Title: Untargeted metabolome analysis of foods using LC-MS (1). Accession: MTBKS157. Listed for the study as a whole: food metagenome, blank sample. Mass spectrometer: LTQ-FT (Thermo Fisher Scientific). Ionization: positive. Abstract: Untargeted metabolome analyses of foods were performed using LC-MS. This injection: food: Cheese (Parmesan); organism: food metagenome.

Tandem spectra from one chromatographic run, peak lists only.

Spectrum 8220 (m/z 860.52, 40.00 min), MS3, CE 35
841.614 = 999; 689.416 = 858
755.705 = 713; 741.482 = 500
782.692 = 442; 778.810 = 433
798.119 = 426; 649.851 = 405
794.965 = 297; 667.786 = 291
670.689 = 285; 799.001 = 270
460.495 = 261; 758.495 = 252
777.534 = 232; 550.911 = 230
779.451 = 222; 757.337 = 210
827.253 = 206; 761.724 = 172
732.659 = 164; 570.704 = 143
602.267 = 129; 311.622 = 124
748.406 = 119; 325.484 = 110
714.533 = 104; 605.516 = 99

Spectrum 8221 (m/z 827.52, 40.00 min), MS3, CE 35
810.958 = 999; 766.990 = 254
813.275 = 253; 793.120 = 225
817.659 = 190; 667.698 = 183
811.916 = 176; 813.976 = 167
756.518 = 152; 739.174 = 138
766.139 = 133; 701.652 = 133
588.094 = 121; 806.138 = 105
802.136 = 103; 624.180 = 96
567.570 = 91; 694.274 = 81
760.487 = 81; 670.567 = 80
779.523 = 79; 775.477 = 75
713.654 = 74; 550.729 = 63
812.577 = 62; 374.900 = 61
759.848 = 55; 650.620 = 48

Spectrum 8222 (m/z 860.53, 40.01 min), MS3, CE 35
842.690 = 999; 770.616 = 791
798.751 = 487; 741.915 = 450
841.631 = 450; 803.337 = 432
616.773 = 374; 668.666 = 327
795.328 = 311; 808.682 = 288
662.922 = 253; 786.113 = 223
748.207 = 207; 774.070 = 200
803.950 = 187; 826.652 = 176
599.138 = 174; 717.428 = 151
632.171 = 143; 846.362 = 139
762.470 = 136; 749.804 = 133
594.663 = 122; 485.409 = 121
761.527 = 120; 707.264 = 117
777.319 = 112; 845.683 = 106

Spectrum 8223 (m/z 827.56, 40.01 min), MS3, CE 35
796.922 = 999; 810.706 = 717
809.312 = 448; 767.744 = 397
709.397 = 385; 671.933 = 347
805.510 = 333; 814.399 = 311
760.911 = 269; 668.597 = 232
789.545 = 223; 713.493 = 195
803.268 = 189; 793.226 = 181
451.893 = 180; 736.999 = 170
755.934 = 164; 770.606 = 161
785.182 = 146; 816.173 = 119
667.648 = 108; 590.026 = 104
702.153 = 102; 790.266 = 84
620.254 = 83; 639.821 = 69
635.281 = 59; 775.380 = 59

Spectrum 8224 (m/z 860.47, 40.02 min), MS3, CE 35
841.773 = 999; 667.546 = 785
797.416 = 686; 846.633 = 674
760.489 = 454; 849.810 = 291
746.031 = 288; 851.038 = 276
794.132 = 274; 808.923 = 273
828.529 = 254; 791.034 = 238
777.544 = 236; 690.005 = 192
854.186 = 181; 739.333 = 181
852.125 = 180; 803.016 = 178
750.691 = 177; 818.641 = 176
845.934 = 175; 834.363 = 154
823.098 = 140; 817.555 = 139
605.407 = 134; 763.209 = 131
615.673 = 126; 801.027 = 121

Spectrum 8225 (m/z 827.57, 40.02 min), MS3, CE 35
810.930 = 999; 799.663 = 624
796.959 = 603; 804.902 = 555
795.678 = 551; 812.967 = 515
755.005 = 349; 667.504 = 310
701.627 = 295; 802.690 = 279
808.279 = 265; 772.263 = 256
712.353 = 251; 791.734 = 245
405.924 = 243; 764.170 = 228
770.664 = 175; 700.706 = 153
784.653 = 151; 782.252 = 131
744.391 = 111; 789.319 = 110
536.325 = 110; 620.213 = 109
811.651 = 107; 693.253 = 105
778.990 = 103; 756.930 = 101

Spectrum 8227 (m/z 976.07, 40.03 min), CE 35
810.580 = 999; 962.463 = 916
940.256 = 876; 910.411 = 655
870.854 = 649; 927.171 = 581
811.559 = 544; 930.169 = 512
871.635 = 487; 923.924 = 465
808.744 = 463; 946.889 = 422
874.107 = 406; 928.323 = 360
899.932 = 335; 924.751 = 322
953.307 = 314; 843.010 = 313
836.099 = 313; 864.093 = 270
941.273 = 268; 933.957 = 261
909.400 = 259; 903.317 = 252
906.775 = 252; 739.401 = 250
908.626 = 240; 896.367 = 233

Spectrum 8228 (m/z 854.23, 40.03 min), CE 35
810.518 = 999; 811.522 = 545
713.570 = 247; 841.901 = 223
830.194 = 218; 835.473 = 205
843.054 = 204; 808.869 = 202
805.217 = 202; 820.913 = 188
405.995 = 181; 812.548 = 176
840.526 = 160; 667.708 = 155
794.917 = 154; 827.580 = 139
844.275 = 133; 739.113 = 132
739.912 = 126; 794.216 = 125
839.170 = 110; 550.590 = 103
837.945 = 101; 839.852 = 100
777.891 = 100; 804.547 = 98
757.614 = 94; 790.773 = 93

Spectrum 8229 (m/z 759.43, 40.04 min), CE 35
745.093 = 999; 734.550 = 704
748.778 = 571; 405.914 = 536
739.160 = 503; 747.035 = 500
745.829 = 484; 740.082 = 471
749.860 = 396; 726.500 = 378
582.266 = 353

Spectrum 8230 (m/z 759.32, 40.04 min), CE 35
745.155 = 999; 739.087 = 584
746.912 = 505; 748.401 = 357
749.842 = 351; 746.014 = 308
406.027 = 301; 733.918 = 282
735.990 = 270; 731.315 = 269
740.110 = 236

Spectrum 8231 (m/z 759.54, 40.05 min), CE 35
747.096 = 999; 740.413 = 480
745.078 = 362; 739.091 = 346
734.439 = 339; 405.969 = 329
728.885 = 281; 748.046 = 271
745.739 = 255; 736.234 = 227
713.600 = 216; 743.406 = 196

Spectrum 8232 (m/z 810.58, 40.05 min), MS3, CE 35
679.448 = 999; 697.474 = 918
516.428 = 824; 746.220 = 474
261.015 = 341; 499.375 = 314
663.566 = 251; 793.676 = 207
500.297 = 197; 765.453 = 176
777.460 = 170; 487.988 = 149
636.356 = 134; 403.263 = 127
664.360 = 119; 564.464 = 119
651.536 = 116; 794.489 = 114
681.536 = 110; 527.387 = 105
694.274 = 101; 749.707 = 98
662.566 = 98; 534.355 = 89
481.369 = 81; 474.345 = 77
657.555 = 74; 537.262 = 71

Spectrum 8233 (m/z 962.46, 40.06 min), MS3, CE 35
770.298 = 999; 910.496 = 977
950.433 = 812; 842.071 = 626
919.950 = 584; 898.832 = 406
774.376 = 230; 505.360 = 217
526.369 = 182; 830.338 = 174
885.241 = 159; 738.466 = 153
872.751 = 139; 538.480 = 132
887.822 = 130; 786.629 = 124
863.682 = 100; 500.388 = 63
573.310 = 53

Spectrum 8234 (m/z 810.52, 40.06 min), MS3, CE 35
516.458 = 999; 765.039 = 708
697.483 = 555; 793.135 = 430
634.378 = 337; 679.323 = 297
662.668 = 218; 550.739 = 210
668.497 = 154; 534.517 = 152
793.823 = 151; 360.209 = 150
385.413 = 131; 233.143 = 127
499.107 = 122; 663.385 = 116
651.781 = 114; 535.767 = 100
470.850 = 100; 591.386 = 97
532.466 = 95; 619.292 = 93
680.510 = 82; 501.542 = 75
587.437 = 72; 637.511 = 72
517.333 = 69; 750.353 = 68

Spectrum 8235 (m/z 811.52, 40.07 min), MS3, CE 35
516.453 = 999; 698.292 = 973
517.600 = 598; 635.204 = 589
793.555 = 517; 326.957 = 503
794.648 = 495; 697.341 = 493
665.098 = 350; 239.329 = 338
776.230 = 323; 777.657 = 311
680.313 = 297; 663.224 = 267
768.523 = 228; 663.846 = 220
542.017 = 197; 636.126 = 185
620.767 = 185; 386.409 = 158
651.511 = 146; 524.946 = 132
500.444 = 115; 652.485 = 110
499.760 = 93; 541.357 = 81
747.912 = 81; 679.401 = 80

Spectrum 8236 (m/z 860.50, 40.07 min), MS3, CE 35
832.837 = 999; 846.955 = 991
846.123 = 915; 803.195 = 754
667.642 = 658; 840.224 = 647
836.838 = 547; 755.512 = 447
839.307 = 430; 848.787 = 390
738.399 = 330; 615.640 = 324
809.283 = 303; 588.092 = 302
785.449 = 290; 763.731 = 270
840.888 = 259; 739.200 = 216
808.360 = 214; 810.002 = 213
745.969 = 191; 797.762 = 176
806.568 = 170; 827.700 = 169
843.057 = 156; 291.853 = 147
620.136 = 133; 376.096 = 130

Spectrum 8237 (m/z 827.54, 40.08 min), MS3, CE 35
811.680 = 999; 810.415 = 379
693.026 = 364; 587.923 = 343
782.480 = 218; 713.433 = 216
390.530 = 204; 524.918 = 164
803.587 = 164; 498.434 = 151
776.677 = 150; 815.687 = 150
741.583 = 149; 614.804 = 149
813.208 = 140; 799.597 = 128
631.130 = 127; 683.165 = 125
667.793 = 109; 759.619 = 86
747.420 = 77; 680.568 = 67
797.183 = 66; 794.652 = 66
793.970 = 64; 763.253 = 62
623.540 = 59; 571.096 = 56

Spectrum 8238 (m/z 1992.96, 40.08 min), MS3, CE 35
1954.183 = 999; 1969.353 = 916
1943.667 = 796; 1965.438 = 771
1973.159 = 603; 1948.247 = 534
1980.277 = 489; 1960.317 = 430
1963.496 = 412; 1986.228 = 401
1951.094 = 348; 1931.359 = 287
1947.164 = 280; 1814.628 = 275
1958.724 = 252; 1988.449 = 241
1929.362 = 238; 1934.828 = 219
1987.686 = 217; 1977.400 = 206
1961.495 = 200; 1937.803 = 198
1940.983 = 190; 1967.040 = 186
1956.401 = 181; 1990.662 = 165
1984.628 = 164; 1957.046 = 159

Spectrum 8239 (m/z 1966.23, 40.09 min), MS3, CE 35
1935.907 = 999; 1962.713 = 288
1945.786 = 284; 1895.727 = 255
1933.968 = 254; 1832.870 = 244
1940.084 = 238; 1947.682 = 207
1927.639 = 189; 1916.234 = 181
1910.887 = 173; 1936.548 = 146
1935.005 = 117; 1880.346 = 115
1780.004 = 104; 1925.374 = 81
1918.323 = 73; 1923.707 = 70
1942.866 = 69; 1919.417 = 61
1837.834 = 58; 1822.298 = 45

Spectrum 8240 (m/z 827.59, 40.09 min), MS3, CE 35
811.014 = 999; 811.741 = 498
797.250 = 481; 803.051 = 464
800.842 = 351; 734.284 = 221
784.244 = 183; 582.793 = 181
753.201 = 176; 702.033 = 141
555.480 = 131; 794.666 = 129
772.442 = 129; 813.299 = 127
776.939 = 117; 475.291 = 106
667.869 = 98; 739.550 = 97
552.259 = 95; 740.509 = 93
564.734 = 93; 738.647 = 92
611.423 = 72; 748.070 = 63
683.104 = 57; 770.606 = 57
795.908 = 56; 487.248 = 54

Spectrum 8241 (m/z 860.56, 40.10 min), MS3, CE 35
844.397 = 999; 830.636 = 612
722.972 = 411; 845.826 = 348
778.386 = 324; 756.110 = 323
840.851 = 318; 770.470 = 275
650.524 = 266; 704.150 = 232
662.984 = 213; 760.017 = 210
613.813 = 198; 769.317 = 195
694.025 = 183; 809.115 = 158
826.808 = 157; 843.131 = 152
674.055 = 150; 826.052 = 132
668.690 = 126; 838.610 = 121
810.727 = 97; 640.727 = 78
789.229 = 70; 815.365 = 68
340.304 = 67; 814.742 = 67

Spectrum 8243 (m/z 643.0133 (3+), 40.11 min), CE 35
818.801 = 999; 631.616 = 202
819.648 = 150; 790.691 = 72
632.257 = 61; 789.980 = 55
635.541 = 53; 292.138 = 50

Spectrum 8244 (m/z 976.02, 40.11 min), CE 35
810.518 = 999; 940.279 = 908
960.018 = 731; 929.639 = 677
811.430 = 590; 965.744 = 590
923.767 = 398; 821.209 = 378
953.386 = 375; 958.003 = 328
874.136 = 327; 870.943 = 323
808.779 = 293; 903.403 = 291
913.536 = 289; 797.747 = 282
928.685 = 262; 948.749 = 262
860.430 = 261; 941.249 = 261
930.417 = 260; 951.444 = 255
899.781 = 246; 892.688 = 245
961.719 = 234; 942.980 = 231
949.597 = 228; 914.237 = 225

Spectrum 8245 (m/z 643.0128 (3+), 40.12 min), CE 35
818.749 = 999; 631.662 = 232
790.263 = 103; 1906.719 = 46
292.163 = 45

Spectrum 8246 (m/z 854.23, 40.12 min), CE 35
810.617 = 999; 811.559 = 725
830.482 = 411; 837.410 = 349
840.446 = 283; 808.695 = 250
841.057 = 248; 809.469 = 203
841.847 = 188; 843.058 = 186
795.491 = 183; 834.362 = 171
805.218 = 162; 746.045 = 156
801.939 = 154; 769.930 = 152
821.035 = 151; 405.810 = 151
739.895 = 149; 667.694 = 148
713.569 = 145; 825.625 = 142
550.380 = 141; 829.229 = 137
839.677 = 135; 739.105 = 132
794.290 = 131; 803.121 = 117

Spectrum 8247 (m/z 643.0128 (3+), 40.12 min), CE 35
818.839 = 999; 631.804 = 278
819.799 = 259; 790.280 = 99
292.115 = 73; 635.687 = 58
810.267 = 46

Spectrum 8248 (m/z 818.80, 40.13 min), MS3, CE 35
810.358 = 999; 644.490 = 840
752.672 = 485; 801.194 = 430
685.216 = 397; 761.668 = 338
809.724 = 322; 627.551 = 275
577.340 = 228; 464.098 = 203
635.708 = 178; 549.430 = 153
480.178 = 151; 802.314 = 138
578.488 = 133; 594.272 = 130
759.528 = 120; 645.532 = 118
531.921 = 113; 452.357 = 105
743.758 = 103; 741.641 = 99
792.994 = 95; 753.478 = 94
566.434 = 86; 576.314 = 85
676.866 = 83; 595.333 = 76

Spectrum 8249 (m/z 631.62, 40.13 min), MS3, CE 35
620.215 = 999; 522.042 = 880
513.440 = 777; 595.375 = 476
496.445 = 418; 524.241 = 309
593.502 = 293; 578.798 = 257
606.210 = 239; 525.426 = 236
623.411 = 213; 464.913 = 188
547.664 = 188; 584.797 = 183
620.910 = 166; 412.334 = 166
314.192 = 163; 527.271 = 136
596.296 = 129; 587.265 = 127
619.025 = 122; 594.548 = 113
306.002 = 103; 607.243 = 98
481.727 = 70; 284.271 = 69
479.790 = 60; 510.420 = 54

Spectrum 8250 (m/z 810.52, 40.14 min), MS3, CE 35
516.514 = 999; 697.657 = 501
782.297 = 342; 679.323 = 249
634.245 = 235; 635.438 = 201
792.474 = 173; 233.303 = 166
360.280 = 157; 698.715 = 139
550.589 = 135; 473.353 = 131
776.282 = 113; 538.597 = 102
636.685 = 99; 651.527 = 88
400.029 = 83; 615.948 = 82
534.406 = 81; 793.520 = 78
505.262 = 71; 652.544 = 64
593.388 = 60; 663.639 = 58
495.569 = 55; 763.439 = 44
694.455 = 40

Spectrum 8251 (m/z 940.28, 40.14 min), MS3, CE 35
914.423 = 999; 808.987 = 763
927.280 = 630; 291.401 = 441
839.443 = 386; 919.764 = 373
929.051 = 307; 906.245 = 247
608.895 = 228; 623.538 = 160
905.284 = 131; 923.036 = 110
680.467 = 57

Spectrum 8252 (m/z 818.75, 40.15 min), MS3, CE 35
809.987 = 999; 644.513 = 603
801.439 = 566; 752.823 = 489
810.667 = 416; 685.177 = 307
577.459 = 211; 743.951 = 210
576.776 = 187; 645.571 = 160
635.765 = 136; 802.191 = 131
464.389 = 120; 452.291 = 119
365.181 = 115; 480.512 = 114
627.488 = 111; 761.639 = 101
759.435 = 97; 676.819 = 93
417.416 = 90; 367.365 = 83
705.164 = 75; 594.368 = 71
795.876 = 71; 774.869 = 67
578.910 = 66; 268.389 = 64

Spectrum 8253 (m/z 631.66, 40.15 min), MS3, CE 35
521.990 = 999; 578.908 = 831
620.246 = 621; 595.440 = 592
314.079 = 344; 527.279 = 309
622.906 = 287; 593.565 = 225
522.819 = 220; 616.816 = 211
619.000 = 205; 524.458 = 192
504.378 = 169; 606.215 = 158
612.802 = 134; 604.119 = 132
570.731 = 126; 473.797 = 119
596.403 = 114; 464.785 = 107
525.443 = 97; 591.021 = 89
587.898 = 76; 581.932 = 72
297.083 = 68; 269.155 = 67
380.462 = 64; 609.496 = 59

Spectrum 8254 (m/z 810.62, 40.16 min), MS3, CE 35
697.508 = 999; 516.497 = 771
793.393 = 755; 679.771 = 559
499.596 = 505; 651.684 = 450
662.580 = 393; 792.536 = 337
360.332 = 273; 747.754 = 247
422.220 = 234; 261.103 = 231
652.389 = 210; 417.321 = 210
385.500 = 207; 535.561 = 143
377.418 = 133; 550.425 = 120
794.755 = 114; 564.544 = 111
663.456 = 105; 680.569 = 104
233.191 = 98; 492.477 = 98
475.496 = 93; 751.237 = 90
402.037 = 88; 563.256 = 84

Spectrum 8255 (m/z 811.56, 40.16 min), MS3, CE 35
698.122 = 999; 261.192 = 599
698.746 = 332; 332.571 = 325
798.060 = 299; 680.461 = 279
777.201 = 259; 516.529 = 245
794.779 = 240; 635.453 = 231
620.716 = 211; 522.194 = 194
663.554 = 188; 403.319 = 175
652.729 = 163; 402.186 = 155
489.264 = 150; 781.760 = 143
634.686 = 133; 359.011 = 128
518.267 = 126; 638.684 = 126
699.896 = 123; 751.648 = 123
511.145 = 122; 361.253 = 117
359.912 = 116; 442.472 = 106

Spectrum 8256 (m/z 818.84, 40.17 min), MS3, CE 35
810.175 = 999; 644.469 = 402
752.812 = 382; 801.354 = 249
627.549 = 201; 577.391 = 178
802.258 = 145; 685.688 = 144
684.940 = 143; 464.160 = 125
594.360 = 125; 480.402 = 107
645.657 = 102; 761.595 = 100
578.393 = 95; 759.610 = 81
676.742 = 79; 741.809 = 77
743.616 = 75; 452.093 = 65
339.281 = 64; 742.481 = 61
436.660 = 57; 762.368 = 57
417.366 = 57; 595.324 = 56
760.677 = 54; 289.252 = 54

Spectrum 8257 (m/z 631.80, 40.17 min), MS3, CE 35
620.494 = 999; 314.314 = 685
522.033 = 573; 496.527 = 535
507.507 = 497; 524.148 = 485
522.671 = 479; 595.367 = 399
596.276 = 355; 606.244 = 335
514.396 = 328; 587.496 = 317
513.715 = 285; 578.725 = 269
493.994 = 239; 611.267 = 230
362.722 = 222; 622.722 = 217
525.152 = 206; 527.983 = 201
400.283 = 197; 240.706 = 193
286.029 = 188; 623.570 = 180
545.326 = 178; 593.589 = 175
616.760 = 161; 297.149 = 139

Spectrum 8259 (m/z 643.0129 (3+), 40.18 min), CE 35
818.800 = 999; 631.784 = 263
819.696 = 159; 790.367 = 111
810.372 = 52; 292.122 = 50

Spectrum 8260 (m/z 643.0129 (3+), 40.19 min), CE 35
818.798 = 999; 631.648 = 203
790.194 = 89; 292.179 = 41

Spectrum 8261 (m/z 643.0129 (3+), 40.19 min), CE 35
818.805 = 999; 631.771 = 328
819.680 = 288; 790.671 = 79
292.113 = 61; 635.582 = 49
789.990 = 40

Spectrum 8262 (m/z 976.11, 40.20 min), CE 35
810.512 = 999; 940.483 = 555
962.260 = 513; 923.623 = 462
811.561 = 443; 927.619 = 391
903.187 = 345; 948.992 = 318
899.847 = 307; 946.901 = 306
864.228 = 301; 843.247 = 294
924.775 = 288; 871.199 = 270
953.038 = 253; 939.846 = 243
965.619 = 232; 808.546 = 227
944.008 = 223; 930.020 = 222
941.593 = 210; 914.232 = 210
934.272 = 201; 959.166 = 196
872.351 = 194; 866.968 = 182
926.647 = 177; 874.670 = 165

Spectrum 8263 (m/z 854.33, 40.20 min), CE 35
810.700 = 999; 811.609 = 777
810.100 = 511; 842.077 = 456
830.491 = 449; 844.130 = 373
821.038 = 361; 842.913 = 339
840.142 = 310; 770.288 = 296
805.074 = 257; 667.712 = 257
812.523 = 254; 746.000 = 254
405.945 = 248; 836.797 = 244
803.686 = 238; 806.061 = 232
829.878 = 225; 713.529 = 219
837.609 = 189; 808.684 = 171
745.187 = 155; 739.409 = 145
760.368 = 136; 794.355 = 133
550.463 = 132; 743.654 = 130

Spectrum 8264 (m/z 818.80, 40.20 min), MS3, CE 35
810.032 = 999; 644.516 = 718
801.760 = 547; 752.807 = 452
810.688 = 368; 684.961 = 360
627.500 = 302; 463.961 = 271
761.501 = 216; 743.678 = 215
762.236 = 173; 800.998 = 147
480.312 = 141; 577.541 = 138
452.389 = 138; 753.738 = 135
645.524 = 127; 594.505 = 123
685.670 = 119; 481.544 = 113
578.398 = 104; 741.686 = 99
626.821 = 97; 628.445 = 94
759.644 = 91; 576.884 = 89
364.962 = 79; 407.414 = 76

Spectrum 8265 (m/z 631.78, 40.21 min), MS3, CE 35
513.534 = 999; 579.105 = 700
524.274 = 637; 590.629 = 586
620.267 = 487; 314.309 = 448
522.221 = 301; 525.297 = 276
623.568 = 271; 507.222 = 258
595.521 = 249; 606.326 = 236
456.182 = 186; 587.501 = 175
593.632 = 171; 522.859 = 169
496.045 = 164; 527.404 = 161
607.298 = 146; 418.473 = 125
447.062 = 108; 616.543 = 108
580.074 = 106; 610.615 = 105
589.979 = 98; 465.371 = 97
417.487 = 94; 315.045 = 88

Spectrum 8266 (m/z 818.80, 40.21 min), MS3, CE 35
810.142 = 999; 801.022 = 282
644.525 = 263; 801.789 = 250
684.977 = 174; 752.816 = 161
627.487 = 141; 577.349 = 121
743.849 = 113; 635.934 = 102
480.285 = 96; 676.904 = 92
521.856 = 82; 741.571 = 72
452.452 = 64; 464.213 = 60
626.367 = 56; 774.503 = 55
645.493 = 53; 761.678 = 52
365.209 = 51; 594.455 = 49
531.902 = 48; 549.653 = 47
685.764 = 45; 417.372 = 45
339.196 = 42; 516.372 = 41

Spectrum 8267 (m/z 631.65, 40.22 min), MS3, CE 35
314.213 = 999; 524.386 = 840
522.032 = 839; 579.001 = 673
595.421 = 476; 596.475 = 358
606.555 = 313; 504.827 = 309
570.222 = 282; 619.982 = 256
597.111 = 254; 587.938 = 253
507.472 = 225; 371.672 = 209
481.022 = 204; 593.591 = 193
259.302 = 189; 619.201 = 179
323.038 = 175; 544.853 = 175
399.529 = 170; 559.319 = 157
607.207 = 155; 513.799 = 143
291.358 = 140; 561.138 = 135
617.926 = 130; 400.642 = 105

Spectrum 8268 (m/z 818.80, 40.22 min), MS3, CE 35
810.146 = 999; 644.408 = 383
801.269 = 351; 685.041 = 209
752.752 = 191; 744.226 = 154
627.514 = 136; 577.403 = 133
802.160 = 123; 549.462 = 111
645.532 = 108; 480.298 = 107
626.789 = 83; 464.161 = 79
481.209 = 64; 761.397 = 60
635.618 = 57; 365.018 = 51
504.573 = 51; 594.381 = 48
435.344 = 46; 339.322 = 45
516.615 = 43; 759.556 = 43
570.449 = 42; 367.503 = 40

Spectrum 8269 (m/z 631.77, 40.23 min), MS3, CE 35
521.962 = 999; 620.197 = 862
524.362 = 765; 593.613 = 435
496.317 = 341; 513.474 = 324
578.803 = 319; 595.335 = 318
305.886 = 317; 610.690 = 280
507.516 = 255; 587.728 = 251
620.856 = 227; 525.179 = 216
596.360 = 216; 579.482 = 193
297.195 = 162; 623.419 = 157
607.237 = 141; 497.136 = 139
514.465 = 95; 611.526 = 93
504.452 = 89; 314.271 = 84
398.884 = 84; 473.426 = 81
608.708 = 79; 289.416 = 72

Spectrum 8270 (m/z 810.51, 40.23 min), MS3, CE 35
697.225 = 999; 679.359 = 669
499.239 = 566; 651.294 = 499
801.167 = 472; 500.015 = 427
793.530 = 427; 722.622 = 266
516.551 = 249; 261.293 = 216
792.739 = 208; 591.754 = 207
360.356 = 186; 488.578 = 162
634.685 = 153; 663.361 = 137
748.572 = 117; 619.383 = 114
662.507 = 107; 676.102 = 103
386.216 = 88; 451.371 = 86
321.413 = 72; 478.445 = 68
533.875 = 59; 680.388 = 47

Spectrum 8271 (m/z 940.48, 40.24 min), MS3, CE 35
877.942 = 999; 743.890 = 882
871.246 = 856; 835.857 = 803
922.153 = 749; 874.174 = 511
918.536 = 504; 809.031 = 406
900.223 = 376; 803.947 = 376
683.256 = 300; 849.914 = 280
920.769 = 241; 870.446 = 223
929.584 = 194; 757.726 = 188
883.642 = 185; 596.983 = 142
855.843 = 127; 869.482 = 81

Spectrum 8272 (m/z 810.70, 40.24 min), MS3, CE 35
516.424 = 999; 697.556 = 639
771.150 = 612; 662.521 = 520
679.511 = 450; 651.421 = 420
792.709 = 370; 793.663 = 343
534.422 = 320; 764.815 = 226
794.655 = 220; 517.368 = 189
750.755 = 176; 637.506 = 160
499.392 = 154; 663.461 = 143
488.278 = 133; 765.783 = 132
634.647 = 132; 698.401 = 127
263.081 = 92; 705.723 = 91
375.388 = 80; 403.649 = 77
357.276 = 72; 550.458 = 71
564.816 = 64; 587.180 = 63

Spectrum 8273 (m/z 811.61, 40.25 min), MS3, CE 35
794.567 = 999; 697.421 = 988
771.977 = 906; 698.606 = 891
516.407 = 872; 489.301 = 612
793.496 = 424; 239.084 = 402
751.479 = 397; 680.346 = 378
517.488 = 347; 564.399 = 336
795.314 = 317; 732.019 = 309
419.280 = 266; 699.736 = 261
533.706 = 250; 457.524 = 236
361.010 = 233; 392.376 = 216
550.682 = 209; 355.223 = 189
451.627 = 186; 724.714 = 182
652.459 = 174; 261.975 = 166
263.069 = 159; 639.120 = 143
